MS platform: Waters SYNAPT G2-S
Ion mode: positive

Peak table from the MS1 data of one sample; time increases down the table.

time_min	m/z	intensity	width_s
5.02	367.269	6.4e1	9
5.03	116.970	2.5e2	8
5.03	131.945	2.5e2	6
5.03	199.176	1.9e2	18
5.03	163.034	1.4e2	12
5.06	218.105	4.6e2	14
5.06	138.982	1.6e2	8
5.06	145.030	1.3e2	5
5.06	236.199	1.1e2	8
5.08	136.916	1.8e2	6
5.08	135.986	1.4e2	9
5.09	122.092	2.6e2	5
5.09	140.962	2.0e2	10
5.09	179.987	1.7e2	8
5.09	197.124	1.5e2	12
5.09	124.950	1.1e2	9
5.09	127.949	9.9e1	7
5.10	141.976	3.7e2	2
5.10	94.959	2.5e2	9
5.10	105.027	1.6e2	11
5.10	96.075	1.3e2	4
5.10	127.972	3.4e2	4
5.10	236.938	2.1e2	5
5.10	91.048	1.8e2	10
5.10	156.956	1.4e2	3
5.10	88.974	1.0e2	5
5.11	192.156	5.6e2	5
5.11	102.008	2.7e2	6
5.11	86.012	1.1e2	7
5.12	222.957	1.3e2	4
5.12	115.973	1.0e2	3
5.13	201.884	2.4e2	5
5.13	233.078	2.4e2	5
5.14	98.978	1.3e2	9
5.14	136.925	3.5e2	8
5.14	184.989	2.4e2	12
5.14	208.941	2.2e2	10
5.14	223.904	2.2e2	5
5.14	164.123	1.3e2	12
5.14	281.102	1.2e2	7
5.14	179.060	1.1e2	5
5.16	209.925	3.5e2	12
5.16	138.959	1.7e2	6
5.16	115.000	1.6e2	19
5.16	241.881	1.5e2	7
5.16	143.954	1.5e2	4
5.16	135.074	1.4e2	8
5.17	173.043	3.6e2	11
5.17	284.294	2.2e2	5
5.17	136.915	2.2e2	2
5.17	100.925	1.6e2	10
5.17	138.984	1.6e2	5
5.17	154.979	1.3e2	4
5.18	190.929	4.9e2	4
5.18	142.957	2.7e2	8
5.18	192.938	2.1e2	10
5.18	126.982	1.7e2	13
5.18	152.973	1.6e2	6
5.18	192.142	1.5e2	5
5.18	182.955	1.4e2	4
5.18	141.929	1.3e2	4
5.19	93.967	2.6e2	3
5.19	134.937	1.6e2	8
5.20	301.079	2.8e2	6
5.20	94.959	2.6e2	6
5.20	215.086	2.1e2	7
5.20	138.967	2.1e2	13
5.20	131.944	1.7e2	5
5.20	110.003	1.7e2	7
5.21	149.019	2.8e2	5
5.21	156.955	1.7e2	9
5.21	140.062	1.2e2	5
5.21	97.984	1.0e2	8
5.22	174.145	2.6e2	2
5.22	429.249	1.7e2	13
5.22	187.120	1.1e2	7
5.23	104.002	4.6e2	11
5.23	99.962	2.1e2	12
5.23	171.028	1.5e2	10
5.24	214.915	5.8e2	18
5.24	183.109	3.6e2	10
5.24	114.960	3.3e2	6
5.24	131.924	2.3e2	4
5.24	130.002	1.6e2	9
5.24	159.112	1.5e2	9
5.27	142.962	3.2e2	7
5.28	130.960	3.2e2	8
5.28	118.081	2.8e2	9
5.28	135.986	2.6e2	6
5.28	172.971	1.6e2	12
5.29	184.881	2.3e2	2
5.29	158.957	1.3e2	17
5.29	210.109	9.7e1	5
5.30	173.044	2.4e2	11
5.30	189.018	1.5e2	11
5.31	131.946	1.9e2	4
5.31	174.123	1.4e2	9
5.31	120.006	7.5e1	3
5.32	173.074	5.1e2	19
5.32	195.906	4.7e2	7
5.32	100.950	3.9e2	6
5.32	170.974	3.8e2	6
5.32	230.890	2.7e2	11
5.32	209.923	2.5e2	10
5.32	112.962	1.7e2	4
5.32	138.986	1.3e2	6
5.33	192.947	3.6e2	3
5.33	86.012	2.1e2	4
5.34	98.955	7.7e2	13
5.34	199.145	2.0e2	9
5.34	124.950	1.9e2	14
5.34	138.957	1.6e2	10
5.35	182.958	4.4e2	8
5.35	218.107	2.4e2	6
5.35	195.997	1.6e2	5
5.35	192.143	1.3e2	8
5.35	214.913	5.8e2	6
5.35	209.978	2.6e2	4
5.35	193.926	1.2e2	6
5.35	195.118	9.1e1	4
5.36	171.145	5.2e2	4
5.36	236.938	2.9e2	10
5.36	190.926	2.5e2	7
5.36	212.969	1.8e2	2
5.36	262.859	1.8e2	5
5.37	312.329	2.7e2	6
5.37	239.144	2.2e2	4
5.37	106.985	9.6e1	3
5.38	301.079	2.9e2	3
5.38	172.972	2.1e2	8
5.38	100.926	1.9e2	5
5.38	88.974	1.8e2	8
5.38	133.921	1.7e2	4
5.38	220.932	1.1e2	4
5.39	282.905	2.8e2	7
5.39	429.248	2.4e2	6
5.39	154.977	2.0e2	9
5.39	182.955	2.0e2	3
5.39	182.130	1.6e2	11
5.39	110.002	1.4e2	5
5.40	201.882	1.8e2	13
5.40	115.001	1.5e2	6
5.40	172.128	1.3e2	12
5.41	133.080	3.9e2	9
5.41	161.091	2.7e2	4
5.41	282.223	1.9e2	5
5.41	168.950	1.5e2	4
5.42	384.272	1.4e2	7
5.42	199.089	1.4e2	8
5.43	112.949	3.0e2	7
5.43	174.145	2.9e2	3
5.43	112.963	2.1e2	16
5.45	239.147	7.4e2	6
5.45	280.094	4.5e2	7
5.45	179.059	3.5e2	7
5.45	182.957	3.4e2	19
5.45	143.953	1.8e2	7
5.45	175.108	1.5e2	7
5.49	166.954	2.9e2	10
5.49	136.106	2.2e2	18
5.49	158.090	2.1e2	9
5.49	231.119	2.1e2	10
5.49	92.960	1.8e2	20
5.49	90.970	1.4e2	8
5.49	144.978	2.4e2	4
5.49	179.912	1.4e2	10
5.49	109.963	1.4e2	13
5.49	138.959	1.3e2	7
5.50	279.864	2.6e2	11
5.50	97.984	1.1e2	4
5.50	101.942	8.7e1	8
5.52	284.295	2.9e2	7
5.52	114.965	2.7e2	7
5.52	126.981	2.2e2	3
5.53	137.958	4.3e2	4
5.53	183.108	4.3e2	12
5.53	214.138	4.0e2	6
5.53	179.101	1.6e2	4
5.53	241.881	1.1e2	9
5.54	195.996	1.8e2	12
5.54	103.949	1.5e2	11
5.54	158.957	1.5e2	6
5.54	112.046	9.1e1	3
5.55	191.936	4.3e2	21
5.55	136.915	1.9e2	13
5.55	307.860	9.4e1	10
5.56	167.912	1.5e2	6
5.56	392.822	9.6e1	4
5.57	95.967	1.7e2	26
5.57	114.956	1.7e2	13
5.57	179.986	1.4e2	5
5.59	301.079	3.8e2	5
5.59	192.944	3.6e2	6
5.59	170.973	3.0e2	8
5.59	170.092	1.9e2	18
5.59	241.104	8.2e1	7
5.60	127.974	3.0e2	5
5.60	177.122	2.2e2	16
5.60	220.932	1.5e2	5
5.60	222.126	1.2e2	3
